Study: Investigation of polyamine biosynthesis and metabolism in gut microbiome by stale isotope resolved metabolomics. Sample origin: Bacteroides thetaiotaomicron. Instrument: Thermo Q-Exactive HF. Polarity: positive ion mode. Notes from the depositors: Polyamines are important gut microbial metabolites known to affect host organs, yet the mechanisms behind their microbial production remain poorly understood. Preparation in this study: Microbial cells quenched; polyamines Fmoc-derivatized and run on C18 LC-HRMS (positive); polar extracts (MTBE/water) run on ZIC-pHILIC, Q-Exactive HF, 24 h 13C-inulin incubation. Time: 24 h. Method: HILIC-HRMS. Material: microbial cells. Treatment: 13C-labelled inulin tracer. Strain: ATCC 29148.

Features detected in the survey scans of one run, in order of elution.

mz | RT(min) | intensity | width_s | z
331.1606 | 4.39 | 5.5e5 | 16 | -
360.1868 | 4.39 | 5.1e5 | 17 | -
165.9661 | 4.39 | 3.4e5 | 4 | -
337.1601 | 4.39 | 3.4e5 | 17 | -
468.3874 | 4.39 | 2.9e5 | 13 | -
278.1136 | 4.39 | 2.5e5 | 18 | -
511.2507 | 4.39 | 2.3e5 | 8 | -
86.0969 | 4.40 | 2.8e6 | 10 | -
259.0923 | 4.40 | 2.1e6 | 16 | 1
228.0977 | 4.40 | 1.4e6 | 16 | 1
144.0654 | 4.40 | 1.3e6 | 17 | -
332.1812 | 4.40 | 1.3e6 | 24 | -
455.2121 | 4.40 | 9.2e5 | 22 | -
312.1107 | 4.40 | 8.8e5 | 23 | -
186.0873 | 4.40 | 7.8e5 | 18 | -
248.1130 | 4.40 | 6.0e5 | 26 | -
319.1605 | 4.40 | 6.0e5 | 16 | -
189.0868 | 4.40 | 5.8e5 | 24 | -
165.9631 | 4.40 | 4.1e5 | 4 | -
102.0553 | 4.40 | 4.0e5 | 14 | -
221.0916 | 4.40 | 3.9e5 | 18 | -
255.1085 | 4.40 | 3.8e5 | 22 | -
141.0658 | 4.40 | 3.4e5 | 31 | -
362.1918 | 4.40 | 2.9e5 | 13 | -
314.1343 | 4.40 | 2.4e5 | 17 | -
162.0760 | 4.41 | 1.4e6 | 19 | -
115.0868 | 4.41 | 6.4e5 | 31 | -
419.2130 | 4.41 | 2.7e5 | 19 | -
166.2074 | 4.43 | 3.8e5 | 8 | -
268.1105 | 4.44 | 2.7e5 | 18 | -
198.0872 | 4.45 | 1.2e6 | 19 | 1
84.0449 | 4.45 | 6.7e5 | 18 | -
192.1058 | 4.45 | 2.7e5 | 20 | -
372.1758 | 4.45 | 2.6e5 | 17 | -
467.3839 | 4.46 | 8.3e5 | 17 | -
171.0763 | 4.46 | 5.9e5 | 20 | -
200.1028 | 4.47 | 9.9e5 | 15 | 1
183.0764 | 4.47 | 4.1e5 | 18 | -
456.2162 | 4.48 | 2.3e5 | 21 | -
257.1129 | 4.49 | 3.5e5 | 17 | -
